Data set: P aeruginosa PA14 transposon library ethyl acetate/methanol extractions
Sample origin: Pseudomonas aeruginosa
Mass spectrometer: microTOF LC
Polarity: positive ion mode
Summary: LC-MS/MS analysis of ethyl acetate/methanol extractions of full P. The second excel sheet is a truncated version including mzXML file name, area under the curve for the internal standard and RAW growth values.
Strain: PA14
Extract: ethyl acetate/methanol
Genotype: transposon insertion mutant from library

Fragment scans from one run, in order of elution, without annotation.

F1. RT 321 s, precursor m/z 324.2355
102.969 <96>
116.111 <129>
146.024 <157>
148.989 <121>
158.062 <86>
159.070 <464>
160.069 <132>
166.062 <136>
168.072 <161>
172.073 <639>
173.088 <268>
174.088 <89>
180.054 <196>
183.067 <211>
184.074 <293>
185.075 <221>
186.083 <179>
187.092 <93>
191.036 <79>
196.082 <96>
198.088 <368>
199.108 <139>
210.093 <189>
211.094 <68>
254.144 <93>
287.074 <82>
322.307 <104>
324.233 <1000>

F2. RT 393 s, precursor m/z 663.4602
235.125 <30>
289.010 <15>
307.110 <24>
327.080 <127>
327.222 <17>
347.248 <19>
358.177 <18>
363.169 <20>
381.190 <16>
383.135 <270>
384.147 <92>
439.203 <533>
440.207 <183>
441.204 <29>
458.245 <16>
495.264 <1000>
496.271 <162>
497.269 <61>
513.264 <19>
551.327 <601>
552.333 <252>
553.334 <32>
562.689 <20>
607.386 <194>
608.396 <85>
623.043 <23>
634.920 <31>
661.501 <38>

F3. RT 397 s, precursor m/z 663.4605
148.126 <24>
251.044 <38>
307.114 <31>
315.307 <33>
327.078 <137>
363.170 <42>
376.141 <18>
383.138 <377>
384.141 <121>
417.222 <25>
427.386 <28>
439.203 <628>
440.207 <220>
483.330 <25>
495.265 <1000>
496.272 <213>
497.266 <85>
497.993 <18>
545.718 <21>
551.328 <715>
552.327 <246>
553.346 <88>
554.343 <18>
607.393 <198>
608.399 <79>
609.388 <32>
610.410 <28>
612.980 <20>

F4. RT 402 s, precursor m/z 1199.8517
537.395 <1000>
538.398 <205>
539.394 <47>
540.379 <12>
663.406 <10>
685.441 <138>
686.441 <50>
687.438 <26>

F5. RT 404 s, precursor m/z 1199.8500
537.395 <1000>
538.398 <248>
539.397 <83>
540.391 <26>
685.436 <160>
686.440 <70>
687.437 <16>

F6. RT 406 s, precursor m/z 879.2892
116.053 <76>
128.143 <21>
162.078 <11>
172.115 <286>
173.120 <28>
190.059 <11>
208.067 <13>
212.095 <16>
217.100 <28>
218.102 <10>
245.929 <12>
286.041 <35>
287.033 <14>
288.034 <38>
383.208 <11>
444.030 <19>
471.103 <1000>
472.107 <200>
473.102 <523>
473.279 <10>
474.101 <84>
475.093 <38>
577.512 <12>
747.592 <11>

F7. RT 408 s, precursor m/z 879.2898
116.054 <148>
128.142 <18>
158.960 <19>
172.117 <270>
173.123 <15>
217.108 <22>
218.109 <17>
245.220 <15>
268.025 <13>
270.014 <13>
284.014 <10>
286.042 <48>
287.035 <11>
288.035 <26>
329.231 <15>
395.149 <23>
470.109 <13>
471.102 <1000>
472.106 <192>
473.098 <494>
473.407 <17>
474.100 <100>
475.102 <21>
495.314 <13>
581.009 <14>
654.794 <18>
686.454 <12>
842.886 <22>

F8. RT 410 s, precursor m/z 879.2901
116.052 <54>
128.147 <49>
172.117 <368>
173.122 <59>
201.103 <43>
213.199 <110>
214.204 <54>
215.127 <38>
217.098 <56>
286.036 <133>
367.307 <38>
471.104 <1000>
472.116 <137>
473.102 <348>
474.086 <59>
475.091 <133>
496.325 <40>
685.353 <54>

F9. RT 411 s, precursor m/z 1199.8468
536.517 <10>
537.397 <1000>
538.398 <331>
539.394 <85>
540.408 <24>
663.458 <11>
685.438 <126>
686.436 <81>
687.443 <26>
703.440 <11>

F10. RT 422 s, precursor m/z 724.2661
361.053 <11>
399.065 <12>
401.077 <11>
439.208 <23>
495.269 <27>
496.270 <13>
551.324 <23>
552.327 <15>
607.398 <31>
608.390 <13>
627.181 <22>
667.192 <19>
668.217 <13>
669.191 <11>
683.228 <182>
684.227 <68>
685.230 <69>
685.436 <1000>
686.227 <26>
686.437 <321>
687.447 <21>
703.447 <12>

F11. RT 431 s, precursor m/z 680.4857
288.199 <87>
306.910 <63>
307.134 <90>
327.083 <63>
383.144 <231>
384.141 <51>
406.333 <69>
437.488 <102>
439.204 <532>
440.213 <249>
447.289 <72>
458.193 <60>
495.267 <1000>
496.263 <273>
497.328 <66>
551.330 <427>
552.323 <462>
553.339 <90>
592.438 <93>
607.392 <522>
608.394 <213>
610.398 <63>
631.391 <105>
663.449 <457>
664.467 <135>
677.432 <57>
678.414 <90>

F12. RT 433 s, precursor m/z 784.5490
122.098 <1000>
123.094 <172>
124.089 <220>
243.955 <53>
260.154 <65>
329.233 <56>
383.123 <70>
440.225 <56>
454.285 <46>
454.774 <65>
495.268 <63>
496.275 <53>
496.581 <58>
529.054 <77>
608.410 <44>
663.451 <41>
664.431 <44>
686.522 <68>
781.521 <48>

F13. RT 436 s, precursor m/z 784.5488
122.098 <1000>
123.095 <150>
124.088 <139>
129.100 <43>
265.280 <34>
384.145 <19>
439.206 <34>
452.320 <35>
453.309 <38>
468.664 <32>
495.279 <48>
551.334 <117>
552.331 <56>
607.401 <55>
608.381 <21>
663.452 <35>
685.450 <25>
713.473 <28>

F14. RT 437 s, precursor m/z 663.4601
147.120 <36>
251.049 <45>
252.065 <20>
260.175 <26>
289.021 <20>
307.114 <30>
327.077 <83>
335.683 <16>
363.173 <34>
372.222 <30>
383.005 <11>
383.142 <324>
384.151 <56>
385.134 <25>
439.205 <393>
440.200 <112>
441.227 <21>
495.267 <1000>
496.268 <206>
497.261 <87>
537.591 <19>
551.333 <835>
552.332 <198>
553.340 <23>
554.331 <44>
607.388 <245>
608.401 <141>
609.398 <59>

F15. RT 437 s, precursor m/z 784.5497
122.097 <1000>
123.098 <215>
124.093 <334>
164.007 <68>
261.163 <91>
270.191 <51>
272.175 <63>
332.340 <51>
383.148 <68>
439.209 <53>
463.227 <48>
495.265 <129>
496.277 <43>
551.318 <99>
552.352 <56>
607.394 <132>
608.392 <53>
611.910 <91>
663.451 <53>
664.440 <78>
781.734 <66>

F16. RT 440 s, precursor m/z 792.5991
97.091 <95>
127.079 <89>
129.103 <613>
130.108 <155>
130.160 <1000>
131.161 <103>
136.115 <86>
231.096 <63>
235.154 <57>
321.699 <72>
496.237 <54>
518.374 <77>
551.321 <60>
685.432 <37>
686.446 <75>

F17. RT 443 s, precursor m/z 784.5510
118.091 <83>
122.100 <1000>
123.100 <182>
124.088 <228>
163.143 <70>
239.239 <64>
245.101 <59>
247.301 <62>
314.211 <62>
439.209 <75>
454.814 <64>
456.283 <54>
495.267 <113>
496.296 <59>
551.335 <233>
552.328 <75>
607.412 <62>
663.443 <102>
685.414 <64>
